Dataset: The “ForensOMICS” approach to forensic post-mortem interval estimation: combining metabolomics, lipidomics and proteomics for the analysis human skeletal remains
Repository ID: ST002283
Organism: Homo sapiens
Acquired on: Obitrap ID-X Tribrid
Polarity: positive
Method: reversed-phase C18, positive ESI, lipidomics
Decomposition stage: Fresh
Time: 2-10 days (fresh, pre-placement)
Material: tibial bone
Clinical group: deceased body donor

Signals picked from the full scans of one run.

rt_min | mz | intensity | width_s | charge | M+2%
6.17 | 672.5249 | 6.2e5 | 12 | - | -
6.17 | 519.0421 | 5.8e5 | 24 | - | -
6.17 | 554.0589 | 5.2e5 | 5 | - | -
6.17 | 607.7629 | 5.2e5 | 5 | - | -
6.17 | 491.8756 | 4.9e5 | 18 | - | -
6.17 | 660.9853 | 4.9e5 | 15 | - | -
6.17 | 728.5868 | 4.8e5 | 25 | - | -
6.17 | 422.3480 | 4.3e5 | 14 | - | -
6.17 | 480.3894 | 4.2e5 | 8 | 1 | -
6.17 | 568.7342 | 4.1e5 | 23 | 3 | -
6.17 | 541.4146 | 4.1e5 | 7 | - | -
6.17 | 702.4993 | 4.0e5 | 13 | - | -
6.17 | 532.3843 | 3.8e5 | 12 | - | -
6.17 | 480.4257 | 3.8e5 | 7 | - | -
6.17 | 717.5201 | 3.7e5 | 11 | 2 | -
6.17 | 593.0876 | 3.6e5 | 13 | - | -
6.17 | 887.6080 | 3.5e5 | 6 | 2 | -
6.17 | 524.4152 | 3.5e5 | 8 | - | -
6.17 | 524.4517 | 3.4e5 | 11 | - | -
6.17 | 640.5351 | 3.3e5 | 10 | 1 | -
6.17 | 700.5559 | 3.3e5 | 10 | - | -
6.17 | 924.6397 | 3.2e5 | 4 | - | -
6.17 | 568.4778 | 3.0e5 | 10 | - | -
6.17 | 392.3374 | 2.9e5 | 33 | - | -
6.17 | 668.9829 | 2.6e5 | 13 | - | -
6.17 | 497.3878 | 2.5e5 | 8 | - | -
6.17 | 627.1011 | 2.5e5 | 18 | - | -
6.17 | 656.5302 | 2.5e5 | 16 | - | -
6.17 | 510.3658 | 2.5e5 | 6 | - | -
6.17 | 607.4570 | 2.5e5 | 5 | - | -
6.17 | 695.1465 | 2.4e5 | 4 | - | -
6.17 | 514.3756 | 2.4e5 | 15 | - | -
6.18 | 924.2679 | 9.8e5 | 5 | 1 | 68
6.18 | 712.5072 | 8.1e5 | 34 | - | -
6.18 | 554.4619 | 5.4e5 | 14 | - | -
6.18 | 921.6893 | 2.4e5 | 29 | - | -
6.22 | 761.5458 | 3.2e5 | 19 | - | -
6.24 | 578.0777 | 7.4e5 | 34 | - | -
6.26 | 514.4245 | 8.1e5 | 12 | 1 | -
6.26 | 691.5738 | 3.4e5 | 6 | 1 | -
6.29 | 644.5969 | 3.0e5 | 11 | - | -
6.30 | 368.3890 | 5.1e5 | 5 | 1 | -
6.30 | 744.2595 | 3.2e5 | 5 | 1 | 58
6.31 | 548.3927 | 9.0e5 | 33 | - | -
6.31 | 654.5658 | 6.0e5 | 6 | 1 | -
6.31 | 682.5967 | 5.3e5 | 5 | - | -
6.31 | 636.7795 | 3.8e5 | 4 | - | -
6.31 | 546.4299 | 3.8e5 | 5 | 1 | -
6.31 | 708.5106 | 3.7e5 | 18 | - | -
6.31 | 534.3869 | 3.6e5 | 27 | - | -
6.31 | 408.3322 | 3.3e5 | 7 | - | -
6.31 | 666.1303 | 3.0e5 | 14 | - | -
6.31 | 500.3791 | 2.8e5 | 3 | - | -
6.32 | 837.0893 | 2.7e5 | 16 | - | -
6.36 | 706.5368 | 4.3e5 | 7 | 1 | -
6.39 | 790.5353 | 5.7e5 | 3 | - | -
6.39 | 637.1133 | 4.6e5 | 10 | - | -
6.39 | 749.5378 | 2.7e5 | 5 | - | -
6.40 | 862.6225 | 1.2e6 | 5 | 1 | 31
6.40 | 787.5259 | 1.2e6 | 8 | 1 | 32
6.40 | 371.2647 | 1.1e6 | 6 | 2 | -
6.40 | 793.5433 | 8.6e5 | 9 | - | -
6.40 | 665.7955 | 2.9e5 | 13 | - | -
6.41 | 1073.8298 | 7.7e5 | 6 | 2 | -
6.41 | 726.0578 | 6.9e5 | 7 | - | -
6.41 | 1078.3433 | 5.4e5 | 5 | - | -
6.41 | 709.8722 | 4.9e5 | 5 | - | -
6.41 | 698.3109 | 4.8e5 | 4 | - | -
6.41 | 698.3487 | 1.0e6 | 6 | - | -
6.41 | 708.8579 | 1.0e6 | 6 | - | -
6.41 | 741.5294 | 7.5e5 | 8 | - | -
6.41 | 1065.8456 | 4.6e5 | 5 | 2 | -
6.41 | 699.3403 | 4.4e5 | 6 | - | -
6.41 | 685.5645 | 3.8e5 | 9 | 1 | -
6.41 | 823.5254 | 3.5e5 | 10 | - | -
6.41 | 1107.8235 | 3.2e5 | 6 | 2 | -
6.42 | 1076.8378 | 9.0e5 | 6 | 2 | -
6.42 | 1142.3151 | 3.1e5 | 6 | 2 | -
6.43 | 757.0401 | 6.7e5 | 7 | 2 | -
6.43 | 703.3557 | 3.6e5 | 4 | - | -
6.44 | 1077.8414 | 9.6e5 | 6 | - | -
6.44 | 728.5639 | 3.8e5 | 7 | - | -
6.44 | 824.5282 | 3.6e5 | 7 | - | -
6.44 | 791.0365 | 3.4e5 | 6 | - | -
6.44 | 1111.3305 | 2.5e5 | 5 | - | -
6.44 | 1126.8269 | 2.5e5 | 5 | - | -
6.45 | 721.5842 | 8.5e5 | 5 | 1 | -
6.45 | 704.6351 | 7.5e5 | 6 | - | -
6.45 | 1141.8172 | 5.4e5 | 8 | - | -
6.45 | 1066.8487 | 4.3e5 | 6 | - | -
6.45 | 704.6706 | 3.9e5 | 6 | - | -
6.45 | 794.5450 | 3.9e5 | 10 | - | -
6.45 | 909.6222 | 2.4e5 | 6 | 2 | -
6.46 | 756.5380 | 1.0e6 | 8 | - | -
6.46 | 723.5496 | 7.0e5 | 7 | - | -
6.46 | 607.4288 | 6.1e5 | 12 | - | -
6.46 | 622.1039 | 5.6e5 | 7 | 3 | -
6.46 | 888.1092 | 3.7e5 | 8 | - | -
6.46 | 742.5316 | 3.3e5 | 8 | - | -
6.46 | 855.5130 | 3.2e5 | 10 | 1 | -
6.47 | 668.4811 | 1.3e6 | 2 | - | -
6.47 | 1124.8223 | 1.2e6 | 3 | - | -
6.47 | 800.0577 | 1.1e6 | 5 | - | -
6.47 | 904.6911 | 1.1e6 | 14 | - | -
6.47 | 712.5074 | 1.1e6 | 6 | - | -
6.47 | 879.6104 | 1.1e6 | 3 | 2 | -
6.47 | 624.4553 | 8.5e5 | 13 | - | -
6.47 | 901.6231 | 7.9e5 | 2 | - | -
6.47 | 1008.7381 | 7.5e5 | 3 | 1 | -
6.47 | 843.5820 | 6.9e5 | 10 | - | -
6.47 | 682.9981 | 6.5e5 | 9 | - | -
6.47 | 964.7119 | 6.2e5 | 3 | - | -
6.47 | 1096.7911 | 6.0e5 | 4 | 1 | -
6.47 | 865.5939 | 5.7e5 | 3 | 2 | -
6.47 | 539.3838 | 5.6e5 | 13 | - | -
6.47 | 1052.7645 | 5.4e5 | 7 | 1 | -
6.47 | 702.4995 | 4.9e5 | 5 | - | -
6.47 | 923.6354 | 4.6e5 | 4 | 1 | -
6.47 | 1140.8166 | 4.5e5 | 11 | - | -
6.47 | 594.9468 | 4.3e5 | 4 | - | -
6.47 | 665.7952 | 3.7e5 | 3 | 3 | -
6.47 | 945.6513 | 3.4e5 | 12 | 2 | -
6.47 | 651.1196 | 3.4e5 | 7 | - | -
6.47 | 804.5633 | 3.3e5 | 8 | - | -
6.47 | 616.4890 | 3.2e5 | 26 | - | -
6.47 | 629.5005 | 3.1e5 | 4 | - | -
6.47 | 922.6662 | 3.1e5 | 7 | - | -
6.47 | 1192.8002 | 3.0e5 | 4 | - | -
6.47 | 779.0456 | 2.9e5 | 4 | - | -
6.47 | 1185.8454 | 2.9e5 | 12 | - | -
6.47 | 407.3368 | 2.6e5 | 8 | - | -
6.48 | 1169.8513 | 4.6e5 | 6 | - | -
6.49 | 602.9440 | 3.0e5 | 3 | - | -
6.52 | 598.4185 | 2.7e5 | 7 | - | -
6.57 | 1199.7703 | 9.2e5 | 5 | - | -
6.57 | 598.5033 | 5.0e5 | 8 | 1 | -
6.57 | 751.5713 | 4.4e5 | 7 | 1 | -
6.57 | 808.5841 | 4.0e5 | 7 | 1 | -
6.61 | 652.4489 | 3.1e5 | 6 | - | -
6.62 | 700.2336 | 4.8e5 | 6 | 1 | 47
6.62 | 829.6780 | 3.2e5 | 7 | 1 | -
6.63 | 624.5191 | 1.2e6 | 4 | 1 | 15
6.63 | 680.5814 | 5.2e5 | 13 | - | -
6.63 | 596.4875 | 2.7e5 | 6 | 1 | -
6.64 | 661.5273 | 7.7e5 | 5 | 1 | -
6.64 | 558.4723 | 6.9e5 | 4 | 1 | -
6.64 | 528.4383 | 2.8e5 | 20 | - | -
6.65 | 534.0520 | 6.5e5 | 41 | - | -
6.65 | 594.5084 | 4.4e5 | 7 | 1 | -
6.66 | 536.4029 | 2.6e5 | 11 | - | -
6.67 | 538.4461 | 5.8e5 | 6 | - | -
6.67 | 543.4006 | 3.1e5 | 5 | - | -
6.70 | 436.3997 | 4.1e5 | 19 | - | -
6.70 | 539.4541 | 4.0e5 | 6 | - | -
6.70 | 622.5398 | 3.7e5 | 6 | 1 | -
6.70 | 642.1111 | 2.8e5 | 6 | - | -
6.71 | 549.0617 | 3.9e5 | 28 | - | -
6.71 | 572.9329 | 2.7e5 | 17 | - | -
6.75 | 784.5837 | 8.4e5 | 7 | 1 | -
6.75 | 572.4879 | 2.6e5 | 5 | - | -
6.77 | 612.4264 | 2.9e5 | 23 | - | -
6.78 | 493.4808 | 1.4e6 | 6 | 1 | -
6.78 | 646.6129 | 3.7e5 | 6 | 1 | -
6.79 | 717.5898 | 1.3e6 | 7 | 1 | -
6.79 | 708.5991 | 1.1e6 | 5 | - | -
6.79 | 948.7175 | 1.1e6 | 6 | - | -
6.79 | 1124.8219 | 1.0e6 | 5 | - | -
6.79 | 621.7696 | 5.8e5 | 18 | 1 | -
6.79 | 878.6395 | 5.5e5 | 11 | - | -
6.79 | 923.6375 | 4.7e5 | 15 | - | -
6.79 | 760.5403 | 3.6e5 | 11 | - | -
6.79 | 604.4963 | 3.5e5 | 5 | 1 | -
6.79 | 506.3924 | 3.1e5 | 7 | - | -
6.79 | 524.4517 | 3.0e5 | 5 | - | -
6.79 | 559.4374 | 3.0e5 | 5 | 1 | -
6.79 | 480.4258 | 3.0e5 | 6 | - | -
6.79 | 835.6193 | 2.8e5 | 5 | - | -
6.79 | 762.0504 | 2.7e5 | 5 | - | -
6.79 | 950.7228 | 2.5e5 | 15 | - | -
6.81 | 607.3905 | 4.0e5 | 5 | 1 | -
6.81 | 795.5584 | 2.8e5 | 6 | - | -
6.82 | 700.5702 | 9.4e5 | 5 | 1 | -
6.82 | 1125.8253 | 5.8e5 | 6 | 1 | -
6.82 | 1096.7903 | 5.0e5 | 7 | - | -
6.82 | 651.4552 | 4.0e5 | 6 | - | -
6.82 | 1184.8430 | 3.8e5 | 6 | - | -
6.82 | 487.3606 | 3.7e5 | 6 | - | -
6.82 | 624.4173 | 3.7e5 | 5 | 1 | -
6.82 | 722.5535 | 3.2e5 | 5 | 1 | -
6.82 | 372.2729 | 3.1e5 | 3 | - | -
6.82 | 443.3356 | 3.1e5 | 5 | - | -
6.82 | 789.5415 | 2.8e5 | 6 | - | -
6.82 | 790.5473 | 2.6e5 | 7 | - | -
6.82 | 531.3862 | 2.6e5 | 6 | - | -
6.83 | 510.4362 | 8.2e5 | 6 | 1 | -
6.83 | 510.3999 | 3.9e5 | 30 | - | -
6.84 | 770.5490 | 1.2e6 | 6 | - | -
6.84 | 799.5561 | 1.1e6 | 6 | - | -
6.84 | 422.3843 | 1.0e6 | 6 | 1 | -
6.84 | 1080.7958 | 9.9e5 | 6 | 1 | 25
